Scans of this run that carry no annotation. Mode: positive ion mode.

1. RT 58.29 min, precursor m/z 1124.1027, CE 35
* (555.1824 6)
* (880.3510 18)
* (892.5416 6)
* (928.2390 7)
* (991.0950 21)
* (992.1498 13)
* (1045.1967 26)
* (1105.6641 24)
* (1118.1384 15)
* (1124.0938 100)

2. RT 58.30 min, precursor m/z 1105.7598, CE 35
* (680.7646 22)
* (1049.5942 18)
* (1061.8748 100)

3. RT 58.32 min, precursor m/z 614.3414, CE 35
* (177.0544 8)
* (390.2054 8)
* (462.9243 12)
* (464.7302 8)
* (492.4346 18)
* (497.4268 10)
* (512.4130 18)
* (514.0655 11)
* (529.9647 14)
* (534.4244 9)
* (538.7402 10)
* (547.7599 8)
* (557.4067 19)
* (567.6531 13)
* (570.7498 12)
* (578.1072 24)
* (582.5275 11)
* (583.5297 11)
* (594.3607 18)
* (595.3843 61)
* (596.2164 100)
* (597.3810 52)

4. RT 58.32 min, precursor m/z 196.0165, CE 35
* (70.9684 2)
* (89.0115 2)
* (92.9579 1)
* (110.0670 1)
* (111.0443 3)
* (121.1436 2)
* (122.0530 2)
* (124.0542 5)
* (134.1296 3)
* (135.0725 3)
* (138.0582 74)
* (139.0918 15)
* (149.0210 2)
* (151.1203 8)
* (151.9538 15)
* (154.9311 100)
* (159.1049 2)
* (166.0297 3)
* (167.9611 6)
* (177.0769 16)
* (178.2184 17)
* (186.9179 4)

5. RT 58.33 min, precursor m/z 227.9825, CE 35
* (80.9759 1)
* (86.0055 1)
* (102.0256 1)
* (149.1763 1)
* (155.9099 1)
* (157.1223 2)
* (166.1155 2)
* (167.1900 1)
* (171.0333 1)
* (172.0982 2)
* (184.9371 2)
* (186.9763 100)
* (191.1459 2)
* (200.0451 1)
* (204.7613 4)
* (207.0629 2)
* (207.8606 1)
* (209.1482 1)
* (210.0743 12)
* (211.0855 1)
* (213.2054 3)

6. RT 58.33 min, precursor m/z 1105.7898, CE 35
* (447.5157 9)
* (621.5201 41)
* (792.0668 15)
* (805.3885 49)
* (849.0657 7)
* (919.7991 9)
* (958.3535 17)
* (966.5715 100)
* (1006.4650 53)
* (1061.0800 45)
* (1099.1042 75)

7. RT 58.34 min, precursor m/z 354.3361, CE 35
* (123.9693 2)
* (125.0337 2)
* (174.0241 3)
* (193.1827 2)
* (240.0999 2)
* (242.3041 3)
* (253.3109 2)
* (256.0420 2)
* (267.0222 9)
* (270.1090 5)
* (294.0795 2)
* (308.1903 6)
* (309.6805 5)
* (312.2633 5)
* (313.1560 12)
* (318.1558 4)
* (331.2151 6)
* (335.1428 2)
* (336.2617 100)
* (337.2605 34)
* (338.1873 2)
* (345.1938 3)

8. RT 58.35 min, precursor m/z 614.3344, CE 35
* (209.0183 17)
* (346.0510 12)
* (351.9095 23)
* (382.9662 8)
* (397.4067 20)
* (463.2156 7)
* (466.1866 9)
* (509.0949 7)
* (514.1946 7)
* (530.9616 10)
* (555.3925 14)
* (568.2707 20)
* (569.2404 15)
* (570.5148 7)
* (572.9961 8)
* (578.3552 12)
* (591.1160 17)
* (591.7635 7)
* (595.6179 24)
* (596.3926 100)
* (597.4739 12)
* (606.1205 13)

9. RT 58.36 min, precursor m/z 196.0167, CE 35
* (80.9670 3)
* (84.0874 3)
* (93.0615 1)
* (96.9932 1)
* (110.0813 3)
* (125.0710 2)
* (125.9976 1)
* (135.0680 2)
* (136.1275 5)
* (138.0232 75)
* (139.0838 21)
* (149.0064 3)
* (151.9567 7)
* (153.0827 6)
* (154.9465 100)
* (165.0405 3)
* (172.8807 6)
* (177.1038 10)
* (178.0232 10)
* (179.2253 2)
* (182.1254 1)
* (184.2065 7)

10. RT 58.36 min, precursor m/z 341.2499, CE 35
* (108.9783 1)
* (121.0943 4)
* (135.1226 3)
* (147.0356 2)
* (149.0996 2)
* (161.1440 2)
* (189.1267 2)
* (205.0809 1)
* (217.1959 1)
* (229.2004 2)
* (245.1774 3)
* (247.2882 4)
* (283.1803 1)
* (295.0683 1)
* (297.3304 2)
* (299.3420 2)
* (300.1637 1)
* (305.3590 4)
* (312.3812 7)
* (313.2944 3)
* (323.3220 100)

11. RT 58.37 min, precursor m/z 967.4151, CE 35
* (777.9553 14)
* (852.1066 42)
* (869.1760 32)
* (890.7927 100)
* (895.1458 14)
* (909.8790 28)
* (921.5034 24)
* (923.8784 23)
* (931.3714 45)
* (937.0193 6)
* (949.0955 36)
* (949.7935 45)
* (959.2681 28)
* (964.8712 39)

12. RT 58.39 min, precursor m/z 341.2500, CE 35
* (107.0796 1)
* (121.0810 3)
* (123.1330 1)
* (135.0312 3)
* (147.1199 1)
* (149.1693 2)
* (163.0679 2)
* (165.0847 1)
* (175.1274 2)
* (185.1887 1)
* (187.2201 1)
* (217.2023 1)
* (231.1324 1)
* (245.2339 2)
* (247.2429 3)
* (283.3005 1)
* (305.2126 3)
* (312.3497 9)
* (313.3746 3)
* (323.2737 100)
* (324.3988 1)

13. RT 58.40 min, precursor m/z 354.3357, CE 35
* (308.0731 2)
* (310.2873 1)
* (312.9428 5)
* (326.4002 100)
* (331.2614 1)
* (336.1771 27)
* (337.3650 4)

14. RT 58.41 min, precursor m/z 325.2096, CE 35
* (95.0243 1)
* (108.9948 1)
* (148.9576 2)
* (156.9604 1)
* (169.1302 1)
* (197.1482 1)
* (212.2206 3)
* (213.1909 2)
* (255.0753 1)
* (267.0595 1)
* (268.2313 71)
* (269.2301 100)
* (278.9349 2)
* (280.7905 1)
* (283.1246 1)
* (289.3470 2)
* (307.2740 19)
* (308.1620 1)
* (309.3533 2)

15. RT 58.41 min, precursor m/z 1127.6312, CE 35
* (881.4346 18)
* (974.8206 58)
* (1014.9109 55)
* (1063.4407 21)
* (1091.4231 87)
* (1093.2783 28)
* (1100.2048 53)
* (1118.2148 100)

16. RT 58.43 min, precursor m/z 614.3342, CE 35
* (199.8184 9)
* (265.0359 17)
* (286.9461 14)
* (308.6991 18)
* (315.9630 12)
* (331.2618 12)
* (415.3031 11)
* (421.2187 12)
* (463.1196 8)
* (490.1248 13)
* (521.2023 12)
* (552.3481 10)
* (553.9136 16)
* (559.4662 9)
* (567.5060 15)
* (569.6694 11)
* (572.6597 17)
* (573.2662 15)
* (586.0700 9)
* (596.2309 100)
* (597.2723 47)
* (602.4562 18)

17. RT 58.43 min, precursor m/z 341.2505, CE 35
* (108.9423 2)
* (116.0138 2)
* (121.0085 2)
* (122.9774 1)
* (135.0385 3)
* (146.9865 1)
* (149.0489 1)
* (161.0702 2)
* (163.0548 2)
* (175.1840 1)
* (183.1700 1)
* (211.1979 1)
* (217.1302 2)
* (231.2323 1)
* (245.1968 1)
* (247.2375 4)
* (281.2752 1)
* (296.3519 2)
* (305.2693 4)
* (313.3591 2)
* (323.2596 100)

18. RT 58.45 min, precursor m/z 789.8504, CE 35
* (287.1456 20)
* (331.4012 11)
* (477.1296 12)
* (480.3246 11)
* (481.3317 30)
* (499.3732 25)
* (583.3211 15)
* (597.3557 20)
* (697.4237 21)
* (709.5565 20)
* (730.5737 13)
* (735.7757 13)
* (737.0045 11)
* (744.2304 11)
* (745.4040 24)
* (746.0364 35)
* (747.1256 25)
* (753.1880 13)
* (771.2537 100)
* (772.3694 92)
* (773.2736 59)
* (773.9186 18)

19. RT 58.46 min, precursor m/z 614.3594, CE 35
* (287.2567 9)
* (322.1672 13)
* (343.7081 7)
* (356.2128 7)
* (358.1805 31)
* (426.2154 16)
* (433.5196 11)
* (488.4994 25)
* (542.0644 7)
* (544.8481 14)
* (547.9445 16)
* (556.0143 31)
* (568.1801 10)
* (570.5557 23)
* (571.4510 8)
* (572.8810 22)
* (586.1231 9)
* (591.0957 15)
* (595.3739 20)
* (596.0410 100)
* (596.7095 21)
* (597.6592 8)

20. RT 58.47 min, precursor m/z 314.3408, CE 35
* (158.0216 1)
* (254.2078 1)
* (268.3295 3)
* (271.7623 1)
* (273.0608 10)
* (291.0169 1)
* (296.3177 100)

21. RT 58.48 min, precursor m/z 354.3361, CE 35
* (115.9315 3)
* (131.0869 1)
* (137.0715 2)
* (168.2009 1)
* (170.9477 3)
* (208.2155 6)
* (220.1302 1)
* (245.0700 2)
* (267.1253 6)
* (277.9462 2)
* (281.1770 2)
* (308.2072 3)
* (309.0802 5)
* (310.3071 5)
* (312.8643 15)
* (322.1992 2)
* (329.1399 2)
* (330.8119 6)
* (333.6845 2)
* (336.2736 100)
* (337.2814 20)
* (338.3027 4)

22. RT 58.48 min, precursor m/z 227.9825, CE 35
* (109.0000 2)
* (123.1399 1)
* (136.1105 4)
* (143.9940 1)
* (158.1308 1)
* (159.0219 2)
* (167.9310 2)
* (170.0536 2)
* (171.0548 2)
* (174.9138 1)
* (181.1177 2)
* (182.0887 2)
* (183.9853 2)
* (186.9178 100)
* (199.8549 3)
* (209.9874 17)
* (211.1286 5)

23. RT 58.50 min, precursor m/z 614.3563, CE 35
* (324.2993 15)
* (360.0701 8)
* (361.3569 13)
* (396.1155 16)
* (412.0071 13)
* (437.3084 9)
* (478.7452 9)
* (481.3790 8)
* (505.1218 8)
* (539.3180 11)
* (540.4255 17)
* (542.1105 8)
* (555.3821 8)
* (567.5813 21)
* (568.4385 22)
* (569.7002 10)
* (572.8204 14)
* (586.9195 13)
* (595.7996 75)
* (596.5114 100)
* (597.3868 55)
* (602.9865 19)

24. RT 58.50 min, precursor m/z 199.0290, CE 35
* (67.0059 7)
* (69.0239 18)
* (71.0499 4)
* (79.0385 7)
* (81.0638 16)
* (83.0381 30)
* (86.0501 10)
* (93.0309 15)
* (95.0684 14)
* (97.0781 30)
* (100.0536 12)
* (107.0148 16)
* (109.0102 5)
* (110.9817 20)
* (114.0612 6)
* (121.0245 17)
* (125.0594 6)
* (128.1364 11)
* (157.9021 100)
* (163.0507 8)
* (171.0822 4)
* (181.1093 13)

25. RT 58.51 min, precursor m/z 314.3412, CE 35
* (200.2224 1)
* (252.1306 1)
* (254.1670 2)
* (272.2948 2)
* (273.0934 3)
* (278.1606 2)
* (296.3208 100)
* (297.2583 1)
* (305.3525 1)

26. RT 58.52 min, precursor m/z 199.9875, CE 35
* (83.0941 1)
* (84.0688 2)
* (108.1371 1)
* (111.1244 1)
* (122.0974 1)
* (158.8388 100)
* (171.0616 1)
* (182.1658 2)

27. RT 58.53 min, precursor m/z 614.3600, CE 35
* (272.0336 17)
* (283.1024 14)
* (312.2886 16)
* (335.3230 13)
* (370.2675 28)
* (455.9473 24)
* (525.5478 30)
* (537.4229 14)
* (547.1016 17)
* (549.9330 18)
* (553.4179 15)
* (564.8195 15)
* (567.3145 14)
* (568.2355 23)
* (569.6038 33)
* (572.8840 25)
* (576.6301 14)
* (582.6943 47)
* (586.7188 13)
* (595.7141 49)
* (596.6119 100)
* (597.5166 20)

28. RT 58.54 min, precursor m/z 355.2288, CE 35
* (147.0928 1)
* (227.2888 1)
* (243.0551 2)
* (261.2980 1)
* (266.9383 2)
* (301.3348 1)
* (309.0894 1)
* (311.3852 1)
* (313.8648 16)
* (319.3330 3)
* (326.3896 100)
* (331.7491 3)
* (337.3109 48)

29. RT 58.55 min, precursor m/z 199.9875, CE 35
* (69.0680 1)
* (83.9470 1)
* (96.9998 1)
* (121.9171 2)
* (158.8818 100)
* (181.1318 1)
* (182.0079 3)

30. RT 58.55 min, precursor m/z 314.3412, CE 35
* (251.3055 1)
* (254.2014 2)
* (268.2563 4)
* (269.2411 1)
* (272.0979 2)
* (272.8341 6)
* (282.9379 1)
* (296.3409 100)
* (297.1736 2)

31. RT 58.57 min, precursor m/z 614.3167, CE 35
* (272.9647 15)
* (369.2391 13)
* (381.4351 8)
* (441.1384 11)
* (445.1687 6)
* (480.3296 8)
* (510.3290 7)
* (511.4665 6)
* (521.2551 8)
* (525.8934 23)
* (545.8094 9)
* (561.7014 9)
* (567.7006 7)
* (568.5350 19)
* (578.0247 22)
* (578.9376 10)
* (590.8155 31)
* (595.7540 57)
* (596.5239 100)
* (597.4045 18)
* (599.5549 14)
* (605.8785 13)

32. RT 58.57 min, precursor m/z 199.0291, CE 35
* (67.0365 4)
* (68.9669 20)
* (72.0632 7)
* (79.0041 7)
* (81.0463 17)
* (83.0000 30)
* (83.9353 4)
* (86.0780 10)
* (92.9718 14)
* (97.0551 30)
* (100.0759 9)
* (107.0376 17)
* (109.0485 4)
* (111.0646 13)
* (114.0324 9)
* (120.9694 14)
* (125.1369 6)
* (156.0612 4)
* (157.9834 100)
* (163.0892 5)
* (171.0959 3)
* (181.0983 9)

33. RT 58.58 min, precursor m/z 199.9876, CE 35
* (81.0352 2)
* (83.0453 1)
* (95.0406 1)
* (96.9132 2)
* (98.1075 1)
* (107.0367 1)
* (129.1635 1)
* (157.8245 4)
* (158.8533 100)
* (164.1453 1)
* (176.8111 2)
* (181.0781 2)
* (182.0132 2)

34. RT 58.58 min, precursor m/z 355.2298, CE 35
* (157.0332 1)
* (170.9790 1)
* (261.2293 2)
* (267.1682 2)
* (313.1061 3)
* (313.9491 13)
* (319.1174 6)
* (326.3612 100)
* (331.9265 2)
* (337.3648 57)
* (338.3448 1)

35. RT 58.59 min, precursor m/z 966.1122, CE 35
* (549.0834 19)
* (574.7344 38)
* (867.5285 34)
* (875.1983 16)
* (877.2426 54)
* (905.9093 23)
* (919.4373 7)
* (923.7954 43)
* (927.1458 17)
* (928.9357 22)
* (929.9608 35)
* (942.1187 64)
* (947.4575 100)
* (948.5376 21)
* (954.6511 11)
* (957.4856 27)

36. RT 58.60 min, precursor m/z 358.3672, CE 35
* (102.0587 2)
* (105.9836 4)
* (275.1106 3)
* (296.3096 6)
* (312.3873 2)
* (314.3712 7)
* (317.0486 3)
* (340.3592 100)

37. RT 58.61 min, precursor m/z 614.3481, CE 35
* (223.1682 9)
* (289.2257 15)
* (325.1772 10)
* (335.3474 12)
* (367.3652 25)
* (381.8456 8)
* (435.1104 10)
* (475.4802 13)
* (527.3636 13)
* (539.2651 14)
* (556.2642 17)
* (568.3227 15)
* (572.3513 10)
* (572.9987 23)
* (574.6580 11)
* (576.8929 11)
* (578.2908 21)
* (586.9726 12)
* (593.3134 11)
* (595.8939 100)
* (597.2996 41)
* (604.6992 19)

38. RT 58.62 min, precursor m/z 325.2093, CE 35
* (185.1109 1)
* (212.1003 3)
* (213.1894 3)
* (247.3075 3)
* (265.1314 1)
* (268.1767 100)
* (269.2006 93)
* (279.0840 2)
* (290.1467 1)
* (297.2917 1)
* (307.2032 20)
* (308.3040 1)

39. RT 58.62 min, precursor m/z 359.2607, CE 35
* (102.1321 2)
* (106.0385 5)
* (164.9552 1)
* (271.2992 2)
* (286.3562 3)
* (287.3520 1)
* (313.7062 3)
* (316.2100 1)
* (323.2933 10)
* (331.3676 1)
* (332.3288 1)
* (341.3665 100)
* (342.3557 1)

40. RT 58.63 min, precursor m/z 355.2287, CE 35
* (243.1437 2)
* (261.2959 1)
* (267.1429 1)
* (309.0670 2)
* (313.7572 14)
* (319.1975 5)
* (326.4021 100)
* (337.2989 54)
* (338.2665 1)

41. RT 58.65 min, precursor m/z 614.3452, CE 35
* (221.0592 35)
* (307.3705 11)
* (324.3380 14)
* (331.3036 16)
* (403.6765 13)
* (420.2888 10)
* (481.3741 17)
* (482.4730 11)
* (510.3293 11)
* (533.6083 20)
* (538.4240 17)
* (544.3553 17)
* (558.9618 10)
* (560.0772 13)
* (568.4639 20)
* (573.9830 16)
* (578.0294 30)
* (592.8358 24)
* (596.1400 100)
* (597.3131 70)
* (599.9814 34)
* (606.8240 14)

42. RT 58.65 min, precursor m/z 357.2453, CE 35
* (147.0163 1)
* (149.1635 1)
* (255.3135 1)
* (262.8962 3)
* (269.1990 1)
* (282.1478 2)
* (293.2272 1)
* (297.2711 2)
* (299.2197 1)
* (311.3615 3)
* (312.2613 1)
* (315.3643 2)
* (316.0698 7)
* (321.2745 10)
* (326.8912 1)
* (327.9169 2)
* (339.3549 100)
* (340.4234 10)

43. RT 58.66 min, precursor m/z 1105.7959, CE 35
* (976.3734 61)
* (991.9976 33)
* (1018.9009 36)
* (1062.0660 86)
* (1086.7605 64)
* (1097.7705 100)

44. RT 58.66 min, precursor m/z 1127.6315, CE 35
* (847.8171 22)
* (962.8860 89)
* (1005.3164 27)
* (1065.8424 27)
* (1083.6267 16)
* (1084.6089 24)
* (1107.2817 70)
* (1109.8928 17)
* (1110.7280 23)
* (1127.6146 100)

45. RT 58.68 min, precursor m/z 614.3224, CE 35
* (253.0497 15)
* (286.7920 12)
* (302.2429 11)
* (353.7179 9)
* (361.0253 7)
* (402.6782 7)
* (415.2793 11)
* (431.3426 13)
* (462.0497 10)
* (467.7592 11)
* (484.8318 8)
* (520.5059 12)
* (551.7819 7)
* (554.0794 7)
* (568.0748 20)
* (569.1147 22)
* (577.8030 13)
* (596.2698 100)
* (597.2858 86)
* (602.4660 29)
* (604.7857 12)
* (605.8882 7)

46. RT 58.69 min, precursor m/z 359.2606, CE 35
* (101.9864 3)
* (106.0741 7)
* (133.0467 1)
* (151.0553 1)
* (213.1373 1)
* (247.2924 3)
* (276.1371 1)
* (285.3024 1)
* (296.3679 9)
* (297.0607 1)
* (298.3541 2)
* (302.3052 1)
* (305.1820 2)
* (315.3078 4)
* (315.9133 2)
* (318.1092 3)
* (323.3840 8)
* (330.8004 1)
* (338.9736 2)
* (341.3553 100)
* (342.3070 1)
* (349.7213 1)

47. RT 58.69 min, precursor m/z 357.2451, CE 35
* (135.0889 2)
* (149.1949 1)
* (203.1850 2)
* (227.2379 2)
* (245.1902 2)
* (263.0948 4)
* (269.1483 1)
* (311.0590 1)
* (312.1414 2)
* (313.8162 2)
* (315.9300 10)
* (321.2159 13)
* (329.3925 1)
* (333.6519 1)
* (339.3118 100)
* (348.1366 2)

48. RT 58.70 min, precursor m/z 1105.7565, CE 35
* (619.5140 29)
* (1030.9763 57)
* (1088.2236 100)

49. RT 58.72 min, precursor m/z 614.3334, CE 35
* (448.4061 17)
* (460.7844 24)
* (463.3628 28)
* (464.2177 45)
* (476.5377 50)
* (506.2047 16)
* (518.7643 34)
* (529.2839 14)
* (533.5521 16)
* (551.3684 21)
* (567.7692 17)
* (572.8093 27)
* (573.4261 21)
* (577.5544 46)
* (578.7144 20)
* (589.8628 35)
* (595.5754 100)
* (596.1945 85)
* (596.9487 60)
* (597.6658 59)
* (605.8486 33)
* (609.1738 24)

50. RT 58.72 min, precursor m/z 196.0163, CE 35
* (71.0029 3)
* (89.1156 2)
* (110.0483 4)
* (110.9131 2)
* (113.0445 1)
* (122.1336 2)
* (124.0385 4)
* (125.9017 1)
* (135.1177 4)
* (135.9801 1)
* (138.0453 78)
* (138.9936 10)
* (149.1686 3)
* (149.9679 2)
* (151.1679 5)
* (151.9591 13)
* (153.1091 3)
* (154.9077 100)
* (161.1926 2)
* (165.1233 2)
* (177.1491 21)
* (178.0444 14)

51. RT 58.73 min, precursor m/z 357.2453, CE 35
* (162.9203 2)
* (227.0273 1)
* (245.2331 2)
* (263.3098 3)
* (269.1591 1)
* (310.8439 2)
* (314.3850 8)
* (315.7228 8)
* (321.3711 7)
* (326.3765 1)
* (329.3116 2)
* (333.3805 1)
* (339.3178 100)

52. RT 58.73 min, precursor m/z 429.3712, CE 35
* (130.0196 10)
* (161.2046 11)
* (175.1165 12)
* (197.1179 11)
* (199.2288 14)
* (235.1501 27)
* (241.2973 10)
* (247.1887 20)
* (261.1741 15)
* (271.2531 15)
* (275.2393 21)
* (289.2712 23)
* (309.2620 11)
* (313.2659 14)
* (327.4015 10)
* (339.3874 9)
* (341.1502 25)
* (383.4106 42)
* (385.2057 10)
* (388.0990 11)
* (408.4051 11)
* (410.9933 100)

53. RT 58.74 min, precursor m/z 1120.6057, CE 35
* (890.1842 50)
* (1028.3116 100)
* (1031.5559 72)
* (1061.1832 39)
* (1074.0537 88)

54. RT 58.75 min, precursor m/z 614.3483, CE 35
* (268.3280 7)
* (306.6735 6)
* (327.2422 9)
* (355.3046 6)
* (366.3610 10)
* (369.2481 9)
* (383.9080 8)
* (402.9574 7)
* (448.0021 7)
* (460.4440 9)
* (472.0273 9)
* (495.6650 7)
* (521.0379 19)
* (567.7086 9)
* (569.2111 25)
* (577.8705 18)
* (581.0681 17)
* (591.6994 11)
* (593.6668 24)
* (596.2281 100)
* (597.3572 23)
* (598.4675 8)

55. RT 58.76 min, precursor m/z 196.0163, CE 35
* (88.9720 2)
* (96.0717 2)
* (97.0604 2)
* (105.1440 2)
* (110.1070 2)
* (118.9341 2)
* (124.1227 3)
* (133.1195 3)
* (137.0603 3)
* (138.0802 77)
* (139.0024 8)
* (149.0979 2)
* (150.0213 3)
* (151.0641 3)
* (152.0584 10)
* (154.9158 100)
* (166.8423 2)
* (172.8861 4)
* (177.0732 10)
* (178.1299 12)
* (180.1006 2)
* (186.8163 3)

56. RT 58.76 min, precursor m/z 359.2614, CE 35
* (102.1037 1)
* (106.0694 4)
* (251.3079 1)
* (286.3388 2)
* (298.3590 2)
* (312.3791 3)
* (313.3689 2)
* (314.2816 3)
* (315.3442 2)
* (317.9701 2)
* (323.3028 6)
* (340.4100 100)
* (341.3705 52)

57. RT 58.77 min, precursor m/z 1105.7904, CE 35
* (969.7888 53)
* (1029.7500 35)
* (1031.4866 16)
* (1061.7302 29)
* (1082.5378 74)
* (1087.3160 20)
* (1088.3724 100)

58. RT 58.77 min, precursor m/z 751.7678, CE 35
* (227.2520 17)
* (321.0996 12)
* (340.4123 12)
* (377.4023 10)
* (472.5158 25)
* (511.9622 28)
* (606.1207 12)
* (638.5441 30)
* (661.0740 14)
* (662.2491 6)
* (679.1655 49)
* (691.7844 15)
* (707.4985 68)
* (709.8923 9)
* (715.4855 9)
* (716.4520 13)
* (724.7275 16)
* (728.8154 30)
* (733.0554 100)
* (734.0997 27)
* (736.4150 5)
* (740.5995 8)

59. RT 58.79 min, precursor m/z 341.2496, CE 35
* (107.0099 2)
* (109.0452 2)
* (120.9685 2)
* (123.1628 1)
* (135.1362 4)
* (147.0831 2)
* (149.0640 2)
* (157.1142 1)
* (161.0201 1)
* (163.1110 1)
* (188.9456 1)
* (203.1320 1)
* (217.0777 2)
* (227.2325 1)
* (229.1250 1)
* (231.2638 2)
* (245.3097 2)
* (295.1250 1)
* (299.2641 1)
* (300.1029 1)
* (305.2841 4)
* (323.2917 100)

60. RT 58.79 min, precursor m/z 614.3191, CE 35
* (198.9003 14)
* (286.9392 11)
* (344.9941 16)
* (348.3865 13)
* (404.1353 11)
* (439.2292 11)
* (459.0704 19)
* (464.3110 45)
* (482.4758 10)
* (508.5204 14)
* (510.3073 25)
* (527.5799 15)
* (547.3431 19)
* (552.8788 48)
* (568.3713 31)
* (571.3648 12)
* (572.9338 29)
* (578.9302 14)
* (595.5849 54)
* (596.5317 100)
* (597.2400 49)
* (605.2316 80)

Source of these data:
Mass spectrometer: LTQ-FT (Thermo Fisher Scientific)
This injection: blank injection
Title: LC-MS analysis of parsley
Accession: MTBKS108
